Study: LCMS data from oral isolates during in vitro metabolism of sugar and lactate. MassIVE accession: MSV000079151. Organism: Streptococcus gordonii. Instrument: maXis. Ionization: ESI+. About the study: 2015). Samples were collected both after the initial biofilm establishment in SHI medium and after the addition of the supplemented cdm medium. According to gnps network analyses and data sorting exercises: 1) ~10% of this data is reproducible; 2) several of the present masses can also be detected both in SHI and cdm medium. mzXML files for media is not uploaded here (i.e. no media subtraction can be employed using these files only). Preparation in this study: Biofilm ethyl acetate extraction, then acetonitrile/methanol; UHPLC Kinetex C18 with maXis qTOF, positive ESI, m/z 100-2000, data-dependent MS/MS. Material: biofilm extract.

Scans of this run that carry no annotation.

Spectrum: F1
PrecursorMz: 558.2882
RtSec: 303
mass/charge	Abund
110.0790	14
140.1411	15
171.0673	13
276.9879	12
305.9964	12
326.2068	16
344.6648	12
348.1516	35
348.1831	20
349.1947	18
350.0860	18
355.1740	13
407.1635	20
409.1465	16
416.9633	14
417.7521	12
425.2004	12
430.1477	28
431.1331	12
432.1446	13
445.2060	29
446.2067	15
464.1963	13
503.8033	13
508.4776	13
541.2515	12
549.3270	12
558.2868	100
END

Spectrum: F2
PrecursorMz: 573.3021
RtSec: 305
mass/charge	Abund
110.0686	26
120.0614	18
124.0830	24
170.0918	29
179.0959	19
217.1287	23
221.0908	21
229.1546	100
230.1523	25
254.1426	27
274.1516	23
276.1505	17
317.1522	27
320.1229	17
335.2055	17
345.1555	31
346.1554	25
362.1755	21
432.7683	18
459.7348	18
467.2413	17
473.2764	18
490.0198	17
510.2563	19
530.2994	21
549.5430	18
571.3016	17
573.3052	37
END

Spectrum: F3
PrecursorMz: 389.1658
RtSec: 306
mass/charge	Abund
121.0666	13
131.0096	14
145.0576	12
149.0242	25
191.0917	12
229.1558	14
239.0793	12
258.0974	12
270.1053	18
276.9879	12
283.1259	14
286.0939	13
293.0465	16
295.7921	14
300.1239	15
303.1171	12
306.1238	13
314.1263	13
317.1033	15
320.1086	17
325.1130	12
330.0080	13
344.1366	12
349.0161	12
350.9968	14
367.0106	12
387.6642	13
389.1620	100
END

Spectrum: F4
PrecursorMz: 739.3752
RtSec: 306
mass/charge	Abund
115.0365	17
171.0829	21
213.1230	17
232.1572	16
244.1285	29
300.0826	19
325.1476	17
331.1717	17
342.1863	24
342.2283	16
359.0816	19
365.1409	16
384.1378	17
384.1652	17
407.6970	17
410.2466	23
444.2233	70
445.2166	21
474.2363	19
545.3243	16
622.0320	23
644.0117	78
644.9992	41
679.3202	16
736.4527	20
736.8462	19
737.8469	18
739.3762	100
END

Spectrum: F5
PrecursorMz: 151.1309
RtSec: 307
mass/charge	Abund
91.0525	4
92.0541	5
94.0256	5
94.0642	5
103.0536	4
105.0553	4
106.0634	5
108.0794	3
109.0956	4
110.0085	4
110.0602	6
116.9396	3
118.0658	5
120.0820	11
120.1203	2
121.0907	4
122.0958	5
128.9810	4
132.0184	5
134.0961	28
135.1041	100
135.1419	3
136.1075	27
148.1129	4
151.1322	20
END

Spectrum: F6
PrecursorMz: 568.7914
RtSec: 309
mass/charge	Abund
101.0692	37
102.0525	23
118.0895	35
120.0816	39
129.0631	32
147.0804	41
173.0923	35
195.0793	22
200.1036	23
203.1102	40
209.0900	23
258.1085	36
272.1221	32
279.1674	44
370.4461	23
382.2033	25
410.2025	38
414.2266	24
441.7487	24
449.1750	24
453.2397	28
490.2491	25
503.7396	54
505.9407	23
543.2812	25
563.2975	34
566.3005	26
568.7917	100
END

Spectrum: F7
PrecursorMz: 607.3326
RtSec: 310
mass/charge	Abund
136.0767	10
183.1464	16
185.1620	16
213.0935	10
213.1576	15
217.1328	15
230.1133	100
245.1302	10
252.1384	9
278.1516	9
337.2204	17
365.2172	12
376.2161	21
399.1988	15
411.7293	10
429.0831	9
492.7814	12
505.1978	11
566.8125	10
570.3194	11
588.2811	10
594.3223	13
595.3082	11
595.3501	11
604.2535	12
605.2708	11
605.3395	14
607.3236	18
END

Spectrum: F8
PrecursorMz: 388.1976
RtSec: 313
mass/charge	Abund
149.0251	30
171.1492	100
199.1402	28
214.0197	31
214.0808	29
230.0999	38
232.0815	28
236.0763	34
249.1159	30
251.1153	29
311.1404	44
322.1451	31
323.0209	28
328.0821	28
342.1349	35
342.6984	28
342.8495	29
344.1810	38
346.6736	32
347.1708	30
371.1668	34
372.8634	30
376.6506	30
386.1800	62
386.2142	44
386.2415	29
388.1983	73
END

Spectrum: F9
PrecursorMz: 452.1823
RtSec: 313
mass/charge	Abund
120.0536	8
154.0817	7
196.0392	6
215.0866	7
231.9784	6
235.0836	6
271.9435	6
272.1207	6
287.1419	8
292.1717	6
310.1568	6
314.1371	6
334.0879	7
339.0204	7
339.0971	18
340.1064	7
340.6641	7
346.1444	6
358.0642	6
360.2518	7
362.0862	6
406.3962	6
410.9787	7
426.0833	6
435.8708	6
441.6821	7
450.1839	6
452.1817	100
END

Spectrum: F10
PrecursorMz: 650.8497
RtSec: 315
mass/charge	Abund
136.0766	7
155.0821	15
156.0867	6
173.0880	7
173.1277	18
183.1479	12
201.1224	33
213.0864	18
217.1360	8
229.1510	7
230.1132	100
231.1145	19
240.1686	9
245.1305	12
252.1373	11
285.1254	7
300.1897	19
337.2229	24
338.2231	13
365.2165	19
368.2433	7
463.2505	21
594.3199	24
595.3292	7
609.3349	8
648.3567	13
648.8617	13
650.8502	21
END

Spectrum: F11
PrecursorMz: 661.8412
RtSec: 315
mass/charge	Abund
122.0717	7
173.1282	11
201.1222	34
230.1124	41
300.1903	10
301.2021	7
303.2178	7
319.1624	9
337.2217	9
365.2248	7
391.0771	9
409.4713	8
463.2622	11
488.9765	8
512.7546	7
519.2444	8
562.2970	9
565.3214	9
567.2062	7
569.8161	8
576.2714	12
594.3193	13
616.3063	18
639.3729	7
644.4050	8
651.3445	12
659.9852	8
661.8412	100
END

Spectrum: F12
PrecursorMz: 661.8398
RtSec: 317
mass/charge	Abund
106.0491	24
173.1276	54
201.1219	79
202.1243	52
213.0861	21
227.1094	21
229.1530	21
230.1132	35
300.1923	55
301.1922	21
310.1428	24
337.2269	22
343.1665	22
372.7175	22
422.7010	22
430.7092	35
463.2498	25
464.2752	21
496.7260	25
575.2877	21
583.3110	25
594.3122	23
595.3085	23
606.8020	21
622.9835	24
632.1620	22
659.9853	37
661.8410	100
END

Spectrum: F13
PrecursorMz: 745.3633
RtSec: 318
mass/charge	Abund
113.0725	13
183.1536	16
185.0953	16
202.1103	13
212.1487	15
229.1497	14
245.1164	18
250.1755	16
274.1533	14
327.9324	16
364.0959	13
395.2480	13
429.2274	15
461.4946	13
473.0409	13
510.1304	14
574.2377	15
598.6520	17
605.9783	14
622.0325	13
623.0081	14
634.2951	14
658.2757	13
671.0256	17
681.8279	15
697.8802	14
701.3176	14
745.3584	100
END

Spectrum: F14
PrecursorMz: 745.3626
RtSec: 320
mass/charge	Abund
125.1071	9
181.0990	8
217.1275	10
224.1552	8
301.1902	8
339.0826	8
341.1894	8
395.2202	14
401.1892	8
401.4802	9
402.0107	8
424.2570	8
431.0188	8
521.8571	8
534.2253	9
535.2721	8
544.2744	8
603.1939	8
609.2406	9
649.8268	8
676.2995	9
678.3402	8
679.3409	9
717.3837	8
718.7538	8
723.9623	11
741.8472	10
745.3638	100
END

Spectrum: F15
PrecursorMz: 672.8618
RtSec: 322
mass/charge	Abund
120.0833	11
166.0856	10
169.1353	23
170.0848	12
171.1123	17
177.1093	11
230.1109	16
242.1510	10
244.1247	20
245.1138	30
247.1096	11
285.1220	11
298.1736	30
338.1342	14
344.1884	14
379.2311	12
397.2438	14
466.2826	14
469.9469	10
496.3001	10
554.6308	10
559.2759	10
563.3167	15
622.3328	17
641.8460	13
662.3752	12
667.3097	14
672.8577	100
END

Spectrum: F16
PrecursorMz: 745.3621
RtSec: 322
mass/charge	Abund
123.0985	5
183.1536	5
205.1119	5
227.1058	5
227.9854	6
243.1554	5
321.1207	6
324.1986	6
358.0302	5
399.2542	6
438.1922	6
524.1509	5
566.3862	5
598.3209	7
599.8115	5
606.2270	5
607.0615	5
653.1846	5
667.6531	5
674.2722	7
678.3091	5
679.3254	6
683.3306	6
686.3148	6
717.3649	5
718.3654	11
724.3563	5
745.3639	100
END

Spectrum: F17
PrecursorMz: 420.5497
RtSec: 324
mass/charge	Abund
98.9734	48
102.0661	40
121.0097	53
131.0017	72
149.0232	100
185.1657	44
186.0957	39
192.0861	40
215.1391	39
222.0922	50
247.0564	42
270.0563	41
278.9955	45
280.0269	42
306.1879	39
313.2037	40
329.0904	42
333.9533	42
335.1873	47
341.0865	52
354.2033	41
377.0112	64
377.4620	53
381.1714	47
381.7068	47
397.0226	45
402.1578	42
418.6882	42
END

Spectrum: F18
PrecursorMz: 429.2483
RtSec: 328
mass/charge	Abund
130.0645	12
143.0750	12
144.0804	21
157.0854	11
158.0822	18
159.0867	17
169.0793	17
170.0874	10
171.0901	11
197.1195	10
209.0700	11
210.1201	11
227.1561	28
229.9037	15
265.1684	10
266.8998	10
280.9302	10
298.1764	48
312.1674	15
313.0305	10
316.1639	30
324.1092	13
325.2711	11
356.1763	12
356.9542	12
380.1231	12
411.1482	10
429.2457	100
END

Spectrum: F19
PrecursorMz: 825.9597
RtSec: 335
mass/charge	Abund
142.9607	12
169.1310	11
177.1039	13
223.1195	11
297.1908	21
344.1785	58
399.9703	12
417.4714	12
527.2746	15
546.2634	12
583.3271	16
611.4186	15
644.0031	22
651.3496	13
653.0370	12
679.8442	14
707.4103	11
708.4127	25
710.8205	12
725.4193	100
726.4277	19
727.4404	22
781.1342	38
782.1431	14
822.3949	11
823.3939	12
824.3949	11
825.9507	32
END

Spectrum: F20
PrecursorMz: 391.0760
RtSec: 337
mass/charge	Abund
149.0206	40
151.0336	31
152.9351	29
165.1405	29
166.9865	59
167.9735	28
171.1116	40
193.9941	33
199.0634	39
207.9893	29
212.9089	29
239.0548	31
249.0688	30
255.0666	28
257.0735	31
260.1028	31
265.2442	29
304.9738	30
308.1307	29
312.0699	28
317.0326	30
328.1019	30
331.3689	29
345.6817	33
351.0044	27
358.0102	63
369.0342	29
391.0736	100
END

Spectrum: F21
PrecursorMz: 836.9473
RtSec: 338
mass/charge	Abund
119.0843	22
197.1295	20
230.1119	77
247.1315	22
262.1450	19
275.9324	19
298.1758	22
300.1826	22
309.2077	19
344.1801	46
493.1882	21
521.9027	20
615.0264	19
620.3436	25
644.0067	35
666.3478	21
672.3668	32
685.0851	19
713.3221	24
725.4143	50
726.4214	19
741.8908	21
771.5731	27
782.1680	19
782.4518	25
789.8622	21
825.9678	19
836.9491	100
END

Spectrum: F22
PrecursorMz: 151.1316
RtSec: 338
mass/charge	Abund
94.0816	3
106.0634	4
107.0839	3
108.0773	4
108.9835	4
111.9768	3
117.9663	4
119.0723	5
120.0795	8
121.0842	5
122.0585	4
128.9878	4
131.0005	3
132.0010	4
133.0310	4
134.0971	44
134.9454	3
134.9962	4
135.1045	100
136.1036	17
137.9910	5
147.8732	3
149.1149	4
151.1308	24
END

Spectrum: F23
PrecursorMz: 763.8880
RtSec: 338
mass/charge	Abund
138.0541	11
183.1542	11
229.1514	17
344.0924	12
360.1950	21
384.9654	11
421.3026	11
464.1364	12
494.1433	11
499.1595	14
499.7288	11
545.7800	11
568.1829	12
595.2533	11
610.2581	11
645.3550	12
666.2347	12
680.1766	13
699.3376	11
702.4409	12
710.3650	13
726.3022	11
732.7796	11
734.0408	14
752.9193	13
757.3904	16
760.8969	12
763.8807	100
END

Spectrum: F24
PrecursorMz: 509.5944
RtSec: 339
mass/charge	Abund
130.0569	9
167.0786	12
195.0741	12
227.1171	18
229.1518	10
255.1116	23
283.1094	30
308.1307	10
342.8435	10
353.1666	12
364.7000	10
376.8669	11
380.1606	13
381.1545	11
395.2203	9
414.1944	10
417.1910	13
417.7196	10
424.1710	9
429.9037	23
472.2492	10
487.2594	12
489.2213	10
489.2469	12
490.2674	10
499.7555	9
507.2619	19
509.5924	100
END

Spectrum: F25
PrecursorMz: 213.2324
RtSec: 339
mass/charge	Abund
101.1033	7
109.1040	5
125.0226	3
128.9494	5
130.1634	7
131.1645	6
140.0512	7
141.0540	6
142.9798	5
143.9953	5
157.1722	25
158.1781	7
164.9053	6
167.0626	9
167.1234	4
174.9967	5
180.1281	6
185.0695	16
187.1261	6
192.1275	6
193.9911	4
196.0554	6
211.1036	9
211.1426	24
211.2019	3
213.2321	100
END

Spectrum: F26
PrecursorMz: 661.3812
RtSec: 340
mass/charge	Abund
167.1260	7
171.1402	7
183.1207	7
197.1285	24
199.1083	24
226.1337	8
227.1048	46
229.1200	19
247.1266	7
296.1954	18
315.1938	9
342.1816	25
344.1820	100
345.1842	18
395.2617	42
396.2677	13
455.2655	20
472.2379	7
472.2926	8
554.3450	9
563.8411	8
583.3198	21
584.3279	16
602.3328	10
602.8428	9
645.1650	7
652.3803	11
661.3864	32
END

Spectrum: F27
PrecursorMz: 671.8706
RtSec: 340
mass/charge	Abund
102.0560	12
169.1330	34
170.1350	19
171.1498	19
197.1261	56
227.1008	21
230.1059	18
293.1113	12
296.1946	55
316.1473	12
327.1761	11
341.2005	13
344.1853	16
354.7204	13
395.2625	18
474.2954	12
475.2381	12
505.2696	13
525.0810	12
565.4632	12
578.2987	12
583.3177	12
642.0629	14
643.7028	15
646.0124	12
661.8885	15
662.3807	13
671.8694	100
END

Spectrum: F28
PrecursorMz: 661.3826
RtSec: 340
mass/charge	Abund
197.1262	77
199.1094	53
211.1411	21
227.1041	47
229.1151	30
233.1610	19
296.1951	52
326.1736	24
342.1779	40
344.0591	18
344.1807	100
355.1620	22
367.8766	19
395.2625	94
395.3545	18
396.2556	19
425.7668	18
456.2576	21
472.2354	31
472.2880	30
473.2399	19
486.2735	23
524.2694	19
568.2064	23
583.3235	40
584.3105	22
602.8512	24
661.3906	53
END

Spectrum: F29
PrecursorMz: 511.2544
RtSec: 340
mass/charge	Abund
130.0622	9
131.0733	8
155.1011	8
227.1164	100
229.1529	19
255.1115	86
256.1155	30
256.8168	10
257.1135	8
261.8743	10
262.8091	10
283.1057	65
284.1064	14
302.1304	12
311.9432	8
324.1234	8
335.1035	8
352.1499	8
365.1752	8
380.1591	40
424.9008	8
429.9039	10
430.2359	14
433.7044	10
440.4948	9
494.0237	10
502.2811	9
509.5935	25
END

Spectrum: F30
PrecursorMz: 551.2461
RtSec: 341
mass/charge	Abund
208.1070	6
222.1159	6
251.1372	12
255.1153	17
270.1446	6
277.0939	8
277.1668	6
295.1021	8
303.1275	6
305.0908	13
315.6696	7
323.0959	18
326.1042	7
362.9917	6
364.1985	6
381.1131	6
403.1927	6
420.1465	8
421.1468	9
437.1763	8
438.1634	17
439.1626	13
457.0887	6
493.0555	6
533.2420	12
534.2456	10
548.0651	6
551.2442	100
END

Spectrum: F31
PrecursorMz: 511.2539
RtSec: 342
mass/charge	Abund
130.0632	20
173.0225	8
195.0711	8
227.1174	70
228.1244	28
229.1520	35
233.0800	8
255.1110	100
256.1139	17
280.8835	9
283.1073	57
284.1086	16
328.6609	7
357.0782	8
358.2035	15
360.2047	8
371.6615	8
380.1573	15
384.2276	7
384.9848	9
392.2428	8
429.8996	8
432.0359	8
450.7212	8
463.2449	7
504.7732	8
509.5909	15
509.7395	7
END

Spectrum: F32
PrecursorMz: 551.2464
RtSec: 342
mass/charge	Abund
148.0596	13
194.9794	12
201.1279	14
249.1033	14
251.1434	13
256.1253	12
261.0762	12
324.0954	20
345.0011	12
350.0356	15
364.1940	13
399.1867	14
418.2526	12
420.1535	14
438.1606	17
439.1558	16
450.2430	13
470.2575	13
477.2664	14
478.2451	12
489.7556	16
491.8852	12
507.2444	12
533.2247	17
534.2485	26
539.3456	15
548.7596	13
551.2453	100
END

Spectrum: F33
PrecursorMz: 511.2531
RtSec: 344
mass/charge	Abund
130.0645	30
155.0814	11
165.1278	8
211.1429	12
213.1297	8
227.1182	100
228.1207	11
243.1121	12
255.1124	55
256.1224	9
267.1113	8
273.1371	8
283.1067	13
300.0241	8
301.0902	8
330.1598	8
333.9970	9
346.1481	9
353.1689	8
371.1745	9
379.7120	9
404.1646	9
430.2632	9
431.1967	8
435.1938	8
438.1924	8
442.6949	9
484.5461	10
END

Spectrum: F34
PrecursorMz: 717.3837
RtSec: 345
mass/charge	Abund
98.0608	11
120.0789	14
148.0596	21
169.1348	13
202.1160	11
245.1131	100
246.1182	21
296.1981	13
310.1440	15
342.1851	18
355.1616	13
381.2118	13
382.2160	12
409.2097	36
455.2696	25
472.2839	13
480.2744	24
481.2902	12
508.2747	52
509.2820	14
571.4134	12
583.3192	40
584.3264	17
607.3394	65
608.3438	17
610.3762	11
682.3946	19
717.3806	27
END

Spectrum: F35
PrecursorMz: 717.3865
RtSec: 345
mass/charge	Abund
169.1344	15
214.1332	11
217.1278	16
245.1114	100
292.1299	14
295.1798	15
310.1382	28
314.0807	14
342.1875	12
364.2252	13
381.2108	42
409.2102	42
428.2648	13
455.2622	39
473.2316	13
480.2738	20
508.2707	30
509.2780	19
548.6152	13
583.3199	35
583.8013	13
584.3223	24
607.3401	55
608.3456	24
622.3826	11
682.3877	15
700.3275	12
717.3930	17
END

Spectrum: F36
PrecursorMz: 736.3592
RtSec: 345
mass/charge	Abund
115.0392	17
202.0821	6
245.1132	9
310.1380	5
416.1958	5
418.2202	5
427.0699	5
438.0341	5
477.7710	5
479.7349	6
493.7498	6
601.3041	9
614.3083	9
614.7966	10
620.3189	5
622.0314	6
624.3209	5
624.4348	5
630.3240	6
630.8095	5
630.8617	5
632.3121	5
644.0112	100
645.0230	12
663.3665	5
728.8811	8
733.8468	6
736.3589	31
END

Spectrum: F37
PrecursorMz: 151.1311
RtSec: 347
mass/charge	Abund
96.0434	5
105.0594	4
108.0795	5
110.9724	4
117.0710	5
120.0784	5
124.0188	4
133.0058	2
133.0943	5
134.0960	41
135.1043	100
135.9019	3
136.1089	11
137.1087	3
151.1309	28
END

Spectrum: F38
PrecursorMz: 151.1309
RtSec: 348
mass/charge	Abund
91.0601	5
92.0599	5
93.0651	4
101.0312	6
101.0452	3
106.0699	5
107.0752	9
108.0774	10
109.0936	4
110.9755	5
115.0534	4
118.0809	3
120.0815	4
121.0826	10
122.0959	5
132.0047	4
134.0959	35
135.0541	4
135.1046	100
136.1079	16
151.1304	33
END

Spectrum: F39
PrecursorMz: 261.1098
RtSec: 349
mass/charge	Abund
98.9754	6
103.0536	5
107.0865	5
112.9910	5
131.0037	12
136.0713	6
146.9960	6
149.0152	11
154.9921	5
156.9905	6
158.0596	5
159.0570	6
164.9487	6
165.0868	5
165.9086	7
174.9203	5
178.0587	6
179.9684	6
187.1288	6
200.9462	5
214.1069	7
218.0827	6
220.1183	5
220.9349	7
229.1016	5
238.0711	8
259.1413	7
261.1098	100
END

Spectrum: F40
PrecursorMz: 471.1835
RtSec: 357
mass/charge	Abund
110.0310	6
122.0738	7
149.0079	7
157.9520	6
172.1179	8
195.0586	19
209.1015	7
210.1129	8
211.1498	9
213.0777	8
249.1189	7
265.1394	8
267.1046	9
271.9565	9
281.1002	18
299.1071	7
300.1136	8
313.2029	6
315.1748	8
328.9784	6
334.0914	8
343.6790	8
363.0106	7
367.1301	9
368.1285	8
375.0762	8
463.7247	7
471.1805	100
END

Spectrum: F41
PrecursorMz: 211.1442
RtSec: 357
mass/charge	Abund
91.0506	20
99.0605	20
102.9728	18
105.0737	16
108.0443	19
115.0555	18
126.9840	16
128.9900	18
129.0239	16
136.1154	23
138.1332	19
138.9417	19
141.0185	19
148.9812	27
149.0590	34
159.9719	19
169.0740	19
170.0796	22
174.9756	21
180.0853	21
182.1154	24
183.0916	17
188.9929	19
192.1220	17
194.0717	16
194.1216	18
195.1294	24
211.1447	100
END

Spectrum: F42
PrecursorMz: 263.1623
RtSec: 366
mass/charge	Abund
110.9807	12
115.0256	9
125.0959	9
131.0053	9
135.0863	8
136.0782	7
162.1161	12
162.9813	9
169.9809	7
170.9579	7
184.9409	7
186.0495	12
187.0634	8
193.0056	7
195.0487	9
203.1896	10
207.1032	7
209.0784	7
219.0932	12
226.1350	7
240.9477	8
241.0465	9
243.1088	9
245.1611	7
247.1688	7
255.1387	9
261.1325	16
263.1612	100
END

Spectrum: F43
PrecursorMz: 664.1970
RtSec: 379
mass/charge	Abund
107.9656	17
117.0731	19
124.0780	20
163.0398	17
188.1030	18
229.1015	18
245.0863	19
255.2436	20
279.8203	18
280.1433	23
287.1653	19
294.8377	20
305.1161	26
355.8155	19
383.0346	19
420.2206	18
482.9000	19
485.2820	17
513.1103	19
545.2683	21
570.2717	19
618.1569	29
622.0280	26
631.1733	17
633.1702	25
643.3440	18
661.2946	20
664.1984	100
END

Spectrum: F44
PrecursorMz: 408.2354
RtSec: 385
mass/charge	Abund
142.0247	4
148.0765	5
172.8890	5
184.0745	6
199.9516	5
208.1270	5
210.0696	6
213.0104	5
243.0530	5
264.2628	5
267.1078	4
275.0371	6
301.0900	5
316.1967	5
324.0660	5
327.2264	4
333.2087	6
341.2371	6
343.9889	5
352.2021	5
367.1821	4
367.8612	5
371.2126	5
375.1841	7
385.0511	6
400.8344	5
403.0968	6
408.2344	100
END

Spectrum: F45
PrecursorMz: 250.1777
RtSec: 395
mass/charge	Abund
131.0027	9
131.0559	11
149.0103	8
153.0950	8
157.0303	12
158.9967	14
167.0924	8
167.9888	7
185.0139	9
191.0255	7
197.9276	4
201.0816	8
205.0947	9
205.1432	7
208.0294	6
209.1561	9
219.9588	5
221.0374	8
222.8935	7
241.1670	12
243.2081	9
248.0081	6
250.1765	100
END

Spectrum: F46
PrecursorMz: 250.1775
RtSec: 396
mass/charge	Abund
65.0126	6
120.0831	9
139.0049	10
140.9144	5
145.0167	8
148.0764	7
166.9457	11
170.9136	8
176.9608	8
177.0031	9
199.0968	10
205.9877	9
207.1060	8
207.1375	7
209.0294	9
209.1157	6
226.1469	8
229.9879	8
231.0152	6
244.1742	5
250.1777	100
END

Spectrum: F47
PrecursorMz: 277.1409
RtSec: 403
mass/charge	Abund
110.0393	9
115.0406	11
131.0050	11
133.1044	7
134.9199	12
140.0676	8
154.0643	8
161.1142	12
162.9940	13
165.8981	11
165.9778	11
184.9328	9
193.9968	7
195.9671	7
202.0508	8
207.0518	6
213.1266	9
213.9205	6
220.0592	8
230.9397	9
231.1243	8
234.1263	9
235.9997	11
243.9443	9
256.0806	10
259.1663	6
275.1691	8
277.1411	100
END

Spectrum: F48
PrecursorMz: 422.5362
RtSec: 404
mass/charge	Abund
107.9698	49
119.0843	42
125.9924	41
131.0130	63
149.0114	44
157.9520	62
181.0775	46
211.0804	54
233.0313	50
236.9760	38
240.9972	44
248.0019	38
249.0090	40
253.1970	39
258.0461	49
263.0865	36
271.9368	40
275.0041	40
303.1760	49
306.9788	58
307.1427	50
341.1893	44
355.0876	37
377.0117	100
383.1204	37
400.4839	50
415.9560	38
416.7479	39
END

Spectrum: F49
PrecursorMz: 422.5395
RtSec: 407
mass/charge	Abund
112.9931	57
130.9997	100
135.0031	60
149.0201	54
178.1251	72
196.0841	86
234.8943	56
251.1176	54
257.9823	54
263.0931	55
272.0780	62
283.9771	54
293.0125	72
333.1463	53
344.0591	53
349.9611	57
360.1421	75
369.1067	61
369.9369	61
375.1456	59
377.0187	65
378.0112	63
379.1574	61
380.1463	53
383.9390	67
387.2216	73
420.2102	57
420.2614	54
END

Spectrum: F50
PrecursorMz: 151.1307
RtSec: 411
mass/charge	Abund
102.9688	3
104.0460	2
105.0573	3
105.0737	4
106.0634	4
108.0771	4
109.0935	3
110.9682	4
112.9878	5
120.0244	4
120.0810	8
121.0799	3
132.0046	3
134.0959	32
134.9985	3
135.1039	100
136.1087	15
137.1133	3
145.0168	3
148.1137	3
149.1124	2
151.1298	26
END

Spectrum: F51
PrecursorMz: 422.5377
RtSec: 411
mass/charge	Abund
131.0027	62
153.0089	63
177.9338	74
183.0782	58
193.9940	66
213.1208	77
215.1740	78
232.1238	81
263.0414	71
273.9424	53
274.9843	100
280.1467	58
289.1789	66
291.0704	70
313.2099	56
324.2272	52
332.0719	78
359.0476	56
365.1219	62
376.4109	86
377.0048	81
379.8126	60
386.0241	67
386.9905	58
394.1685	67
399.1627	53
401.6516	87
420.0738	66
END
